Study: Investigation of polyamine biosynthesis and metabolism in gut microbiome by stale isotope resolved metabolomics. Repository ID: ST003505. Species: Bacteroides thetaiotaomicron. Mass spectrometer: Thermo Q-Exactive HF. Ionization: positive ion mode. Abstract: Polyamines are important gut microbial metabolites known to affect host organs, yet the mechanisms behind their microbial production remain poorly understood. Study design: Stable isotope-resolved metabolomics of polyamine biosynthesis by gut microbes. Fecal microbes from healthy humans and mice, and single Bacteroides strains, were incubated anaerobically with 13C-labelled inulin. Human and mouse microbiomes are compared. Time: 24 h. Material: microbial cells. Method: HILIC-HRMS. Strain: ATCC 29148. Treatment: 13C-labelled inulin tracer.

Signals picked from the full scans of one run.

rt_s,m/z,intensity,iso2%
574,434.7169,4.1e5,-
574,149.0575,2.6e5,-
575,104.0669,1.5e6,-
576,104.0665,1.3e6,-
576,153.0770,2.4e5,-
577,69.0341,2.4e6,-
577,84.0449,2.2e6,-
577,428.2005,4.7e5,-
577,201.0868,4.6e5,-
577,160.1080,9.9e5,-
577,301.1391,5.3e5,-
577,158.1048,3.3e5,-
577,647.9728,2.4e5,-
578,130.1591,1.9e6,-
578,429.2450,2.8e5,-
579,276.1561,4.4e5,-
579,647.3051,4.2e5,-
579,315.2023,3.8e5,-
579,262.1031,3.4e5,-
580,104.1314,1.1e6,-
580,103.9977,4.4e5,-
580,87.0638,1.6e6,-
580,104.0097,8.9e5,-
581,88.0479,1.6e6,-
581,406.2058,4.6e5,-
581,386.2029,2.2e5,-
581,490.1761,2.2e5,-
583,104.0112,6.0e5,-
583,304.8693,3.8e5,-
584,105.0679,1.3e6,-
584,358.2080,8.0e5,-
584,68.0501,7.9e5,-
584,442.4081,7.5e5,-
584,314.0358,7.4e5,-
584,108.0843,6.2e5,-
584,361.1530,5.3e5,-
584,248.1127,5.1e5,-
584,128.0706,3.4e5,-
584,504.2480,3.4e5,-
584,342.1393,4.0e5,-
584,284.6578,3.5e5,-
584,80.0500,3.4e5,-
584,70.0375,2.4e5,-
584,220.0814,2.3e5,-
587,446.1864,9.7e5,-
587,239.9992,7.2e5,-
587,103.7641,5.5e5,-
587,104.3788,4.9e5,-
587,207.1337,4.3e5,-
587,104.0786,3.6e5,-
587,315.1577,1.2e6,-
587,288.1551,1.0e6,-
587,271.1285,1.0e6,-
587,119.0898,4.2e5,-
587,106.0775,3.1e5,-
587,104.0800,2.6e5,-
588,285.1189,3.3e5,-
589,441.4046,2.1e6,-
589,249.1079,9.2e5,-
589,104.0100,7.6e5,-
589,279.6474,3.0e5,-
589,417.2451,2.9e5,-
589,176.0553,2.4e5,-
589,122.5865,1.6e6,-
589,310.1757,7.3e5,-
590,123.0882,2.9e5,-
590,86.0639,2.4e5,-
591,76.0399,2.6e6,-
591,216.0630,2.3e6,-
591,480.7256,2.6e5,-
592,122.5865,1.9e6,-
592,104.0666,1.6e6,-
592,104.0673,1.3e6,-
592,383.6954,4.3e5,-
593,245.1687,9.7e5,-
593,270.0098,7.4e5,-
593,338.1817,4.4e5,-
593,165.1385,3.8e5,-
593,336.1397,2.9e5,-
594,104.1309,7.0e5,-
594,137.0908,3.7e5,-
596,101.0600,5.8e5,-
596,310.1129,5.7e5,-
596,303.1296,3.1e5,-
596,271.1034,2.6e5,-
596,88.0398,8.9e5,-
596,104.0097,8.4e5,-
596,116.0344,5.2e5,-
596,562.2631,2.5e5,-
596,255.1336,2.4e5,-
596,387.1867,2.2e5,-
597,532.2721,4.0e5,-
597,414.2092,2.6e5,-
597,258.1559,2.4e5,-
597,316.1613,1.0e6,-
597,137.0910,5.6e5,-
597,60.0451,5.3e5,-
597,332.5613,4.7e5,-
597,418.1551,2.3e5,-
598,561.7617,3.7e5,-
598,473.7146,3.4e5,-
598,303.1772,7.9e5,-
598,104.1450,2.5e5,-
599,103.9977,3.5e5,-
600,208.1184,3.5e5,-
600,260.1352,2.6e5,-
600,471.7170,2.3e5,-
600,233.1242,2.1e6,-
600,415.2293,1.3e6,-
600,276.1188,1.2e6,-
600,413.3731,4.7e5,-
600,480.2246,3.5e5,-
600,107.0535,2.5e5,-
601,175.1076,1.4e6,-
601,122.5865,1.3e6,-
602,273.1748,4.7e5,-
603,175.1189,8.6e5,-
603,137.0910,7.4e5,-
603,392.7243,3.9e5,-
603,607.7724,3.0e5,-
604,151.0970,2.8e6,-
604,276.1663,1.7e6,-
604,231.0973,1.5e6,-
604,130.1591,1.3e6,-
604,325.1615,4.9e5,-
604,376.1709,4.0e5,-
604,347.1921,4.0e5,-
604,262.0503,2.3e5,-
604,105.0743,2.4e6,-
604,165.5986,4.4e5,-
604,182.0446,3.7e5,-
605,192.0323,6.3e5,-
606,59.0611,1.8e6,-
606,302.1903,1.8e6,-
606,105.0742,2.6e6,-
606,118.0612,2.2e6,-
606,275.1709,5.9e5,-
606,472.2509,5.7e5,-
606,489.1139,2.5e5,-
607,329.1693,3.9e5,-
607,331.1497,2.3e5,-
607,176.1101,3.8e5,-
608,173.0209,1.1e6,-
608,318.1294,3.0e5,-
608,298.6609,2.9e5,-
609,176.0938,4.7e5,-
609,247.1288,4.4e5,-
609,401.6875,3.5e5,-
609,333.1877,3.3e5,-
609,456.7116,2.5e5,-
609,147.1127,2.5e5,-
609,345.1766,2.3e5,-
609,249.1637,4.0e5,-
609,430.1983,3.5e5,-
609,198.0848,3.1e5,-
609,216.6135,2.7e5,-
609,371.1793,2.5e5,-
609,315.1663,2.4e5,-
610,373.1824,4.3e5,-
610,360.1985,2.8e5,-
610,416.6967,2.7e5,-
610,113.0712,1.1e6,-
610,274.1507,4.8e5,-
610,351.1982,4.7e5,-
610,522.5997,3.0e5,-
610,128.0819,2.4e5,-
610,107.0706,2.2e5,-
612,131.0815,8.4e5,-
612,416.1952,6.1e5,-
612,177.1000,6.0e5,-
612,137.0910,3.5e5,-
612,114.0552,3.1e5,-
613,275.1347,3.0e6,-
613,59.0611,1.8e6,-
613,290.1455,3.4e5,-
613,393.2452,2.7e5,-
613,216.1216,2.7e5,-
613,123.5818,2.4e5,-
614,418.1443,3.6e5,-
615,306.6584,4.6e5,-
615,247.1528,3.0e5,-
615,375.1984,2.2e5,-
615,136.5895,2.5e6,-
615,359.1557,2.0e6,-
615,259.1400,1.3e6,-
615,262.1396,3.6e5,-
616,214.1186,2.7e5,-
616,137.0911,2.6e5,-
616,375.1508,2.3e5,-
616,148.0967,3.3e5,-
616,287.6449,3.3e5,-
617,331.8452,4.0e5,-
617,74.0970,3.7e5,-
617,497.2644,3.1e5,-
617,335.1922,2.6e5,-
618,142.5895,4.1e5,-
618,161.0920,3.1e5,-
618,577.7570,2.9e5,-
618,325.1127,2.7e5,-
619,105.0743,7.2e5,-
